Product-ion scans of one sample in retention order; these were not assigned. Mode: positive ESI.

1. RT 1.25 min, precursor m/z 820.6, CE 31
316.2 = 0.08
324.9 = 0.28
393.2 = 0.03
422.1 = 0.05
481.0 = 0.03
486.6 = 0.19
491.8 = 0.04
493.1 = 0.03
495.6 = 0.04
504.8 = 0.05
568.1 = 0.31
569.8 = 0.05
577.2 = 0.10
648.6 = 1.00
649.5 = 0.06
658.1 = 0.03
666.3 = 0.06
708.8 = 0.06
719.8 = 0.09
728.0 = 0.04
729.3 = 0.15
729.9 = 0.64
738.4 = 0.11
739.0 = 0.24
771.2 = 0.17
787.9 = 0.03
801.7 = 0.07
810.7 = 0.08

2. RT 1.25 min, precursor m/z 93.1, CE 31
57.1 = 0.13
75.0 = 1.00

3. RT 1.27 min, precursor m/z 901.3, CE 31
370.3 = 0.27
449.8 = 1.00
486.7 = 0.11
530.1 = 0.42
577.0 = 0.18
649.2 = 0.41
770.9 = 0.06
810.4 = 0.11
819.3 = 0.37
847.3 = 0.42
851.7 = 0.43

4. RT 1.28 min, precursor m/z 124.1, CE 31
107.1 = 1.00

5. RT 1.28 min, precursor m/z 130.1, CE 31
84.1 = 1.00
102.1 = 0.02

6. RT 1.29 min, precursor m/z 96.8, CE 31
55.1 = 0.23
67.2 = 0.07
69.1 = 1.00
79.2 = 0.88
97.2 = 0.11

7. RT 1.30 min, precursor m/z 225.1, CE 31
208.1 = 1.00

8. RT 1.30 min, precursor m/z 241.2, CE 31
84.1 = 0.22
98.1 = 0.03
128.1 = 0.28
129.2 = 0.02
144.1 = 0.15
158.2 = 0.03
168.2 = 0.04
196.1 = 1.00
197.1 = 0.09
213.1 = 0.06
223.1 = 0.03
241.2 = 0.05

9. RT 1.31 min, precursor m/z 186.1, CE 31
140.1 = 0.23
168.2 = 0.08
169.1 = 1.00

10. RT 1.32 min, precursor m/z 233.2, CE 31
86.1 = 0.11
104.1 = 1.00
170.2 = 0.08
187.1 = 0.05
197.2 = 0.03
215.1 = 0.07
216.1 = 0.85
217.2 = 0.02

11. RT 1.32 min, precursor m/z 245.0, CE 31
113.2 = 1.00

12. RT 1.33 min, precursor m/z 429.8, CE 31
137.2 = 0.02
140.1 = 0.03
169.0 = 0.09
186.1 = 0.24
215.0 = 0.02
293.5 = 0.07
294.2 = 0.03
298.0 = 0.07
299.1 = 0.02
300.3 = 0.04
315.3 = 0.05
316.2 = 0.06
325.0 = 0.02
327.1 = 0.03
328.2 = 0.03
341.1 = 1.00
342.2 = 0.16
353.1 = 0.17
354.2 = 0.09
358.5 = 0.03
367.5 = 0.02
370.3 = 0.09
371.2 = 0.04
372.1 = 0.06
383.0 = 0.05
384.2 = 0.06
385.3 = 0.07
386.2 = 0.05
388.1 = 0.08
399.0 = 0.03
401.3 = 0.02
411.4 = 0.07
412.1 = 0.10
413.2 = 0.13
413.9 = 0.02
421.3 = 0.02

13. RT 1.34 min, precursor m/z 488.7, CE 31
164.1 = 1.00
165.0 = 0.10
245.0 = 0.28
326.2 = 0.31
327.1 = 0.03
355.2 = 0.03
443.1 = 0.02
458.5 = 0.03
469.0 = 0.11
470.1 = 0.17
471.0 = 0.09

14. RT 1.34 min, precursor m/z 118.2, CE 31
58.2 = 0.03
72.1 = 0.41
76.1 = 0.04
100.1 = 1.00

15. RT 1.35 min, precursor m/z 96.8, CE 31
55.1 = 0.52
67.2 = 0.11
68.1 = 0.13
69.1 = 1.00
79.1 = 0.91
97.0 = 0.06

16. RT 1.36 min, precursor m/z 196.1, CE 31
164.0 = 0.02
178.0 = 1.00
179.1 = 0.08
196.1 = 0.31

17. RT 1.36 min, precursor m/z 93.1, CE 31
57.2 = 0.12
75.0 = 1.00

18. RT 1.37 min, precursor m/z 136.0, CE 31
107.2 = 0.02
119.0 = 1.00

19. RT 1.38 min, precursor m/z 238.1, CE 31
178.1 = 0.04
192.1 = 0.09
194.1 = 0.26
195.1 = 0.03
202.1 = 0.03
220.1 = 1.00
221.2 = 0.10

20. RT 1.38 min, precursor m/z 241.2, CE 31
84.2 = 0.20
98.1 = 0.04
128.2 = 0.28
129.1 = 0.03
144.2 = 0.14
158.1 = 0.02
168.2 = 0.04
194.1 = 0.02
196.1 = 1.00
197.2 = 0.11
213.2 = 0.05
220.1 = 0.03
222.1 = 0.11
223.2 = 0.03
241.1 = 0.06

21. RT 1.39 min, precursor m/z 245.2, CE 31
113.1 = 0.07
115.1 = 0.35
116.2 = 0.03
127.1 = 0.07
139.2 = 0.06
157.1 = 0.92
158.1 = 0.25
172.1 = 0.09
175.1 = 1.00
176.2 = 0.08
203.2 = 0.07
214.1 = 0.85
215.1 = 0.09
227.1 = 0.04
228.1 = 0.03

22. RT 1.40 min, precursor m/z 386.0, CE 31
134.1 = 0.05
232.1 = 0.02
250.1 = 1.00

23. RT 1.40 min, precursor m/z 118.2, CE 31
72.1 = 1.00
100.1 = 0.14

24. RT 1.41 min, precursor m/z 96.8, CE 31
55.1 = 0.31
67.1 = 0.05
69.1 = 1.00
79.2 = 0.77

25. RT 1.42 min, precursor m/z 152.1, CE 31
89.2 = 0.03
93.2 = 0.03
107.1 = 0.29
108.1 = 0.04
109.1 = 0.07
123.1 = 0.16
124.1 = 0.04
133.0 = 0.09
135.0 = 1.00

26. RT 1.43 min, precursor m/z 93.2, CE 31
57.2 = 0.11
75.0 = 1.00

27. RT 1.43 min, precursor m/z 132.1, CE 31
86.1 = 1.00

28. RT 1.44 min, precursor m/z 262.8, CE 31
86.3 = 0.05
131.3 = 0.06
132.2 = 1.00
145.1 = 0.03
173.1 = 0.18
174.2 = 0.09
187.1 = 0.15
216.1 = 0.04
217.0 = 0.05
226.2 = 0.04
227.1 = 0.02
230.2 = 0.05
231.0 = 0.36
244.1 = 0.29
245.0 = 0.11
249.1 = 0.03

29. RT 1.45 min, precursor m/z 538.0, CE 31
245.1 = 1.00
406.0 = 0.06
406.8 = 0.43
529.4 = 0.03

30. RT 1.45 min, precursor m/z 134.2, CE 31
86.1 = 0.72
87.2 = 1.00
88.1 = 0.16

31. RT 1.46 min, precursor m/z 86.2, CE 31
69.2 = 1.00

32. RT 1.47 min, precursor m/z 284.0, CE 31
152.2 = 1.00

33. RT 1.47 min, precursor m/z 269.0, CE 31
137.2 = 1.00

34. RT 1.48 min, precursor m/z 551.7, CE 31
284.1 = 1.00
441.4 = 0.04
450.6 = 0.07
529.8 = 0.02
533.1 = 0.03
542.8 = 0.13
543.5 = 0.09

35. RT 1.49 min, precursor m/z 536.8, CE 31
268.9 = 1.00
401.0 = 0.05

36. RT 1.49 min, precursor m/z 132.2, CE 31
86.1 = 1.00

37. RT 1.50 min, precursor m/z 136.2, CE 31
89.1 = 1.00
90.2 = 0.24

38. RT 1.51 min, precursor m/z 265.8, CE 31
121.2 = 0.02
122.2 = 0.03
131.2 = 0.03
132.2 = 0.49
135.2 = 0.33
136.3 = 0.03
144.2 = 0.03
150.0 = 0.22
161.2 = 0.05
175.3 = 0.04
176.1 = 0.31
189.8 = 0.24
191.0 = 0.94
192.1 = 0.48
193.1 = 0.04
201.1 = 0.04
202.2 = 0.06
205.2 = 0.08
206.5 = 0.04
207.2 = 0.03
208.1 = 0.03
218.9 = 0.75
220.1 = 0.10
221.1 = 0.09
223.1 = 0.04
229.5 = 0.07
233.2 = 0.06
234.1 = 0.48
236.9 = 0.14
238.1 = 0.04
239.2 = 0.03
243.7 = 0.03
247.1 = 0.44
248.1 = 0.29
249.1 = 0.08
250.9 = 1.00

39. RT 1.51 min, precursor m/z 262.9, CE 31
86.3 = 0.05
115.1 = 0.05
131.1 = 0.08
132.1 = 0.41
148.1 = 0.07
152.3 = 0.05
158.0 = 0.04
161.9 = 0.04
173.1 = 0.51
174.2 = 0.25
174.9 = 0.04
185.0 = 0.05
186.2 = 0.09
187.1 = 0.32
190.0 = 0.05
192.2 = 0.04
198.5 = 0.04
202.2 = 0.04
204.1 = 0.35
205.2 = 0.04
213.1 = 0.08
216.0 = 1.00
217.1 = 0.37
218.0 = 0.05
219.1 = 0.07
226.1 = 0.06
227.1 = 0.06
230.3 = 0.19
231.0 = 0.82
233.5 = 0.05
234.9 = 0.09
236.1 = 0.04
244.0 = 0.52
245.0 = 0.31
246.0 = 0.05
248.9 = 0.05

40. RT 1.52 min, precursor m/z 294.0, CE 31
276.1 = 1.00

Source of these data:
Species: Rattus norvegicus
MS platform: Thermo Q Exactive Orbitrap
Study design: Study of cerebral metabolite pools in rat brain after acute cocaine injection and after withdrawal following repeated cocaine, compared with controls.
Method: positive mode, reversed phase C18-PFP
Material: brain tissue
Sample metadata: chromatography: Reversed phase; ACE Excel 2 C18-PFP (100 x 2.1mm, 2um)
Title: Cocaine administration and withdrawal
Repository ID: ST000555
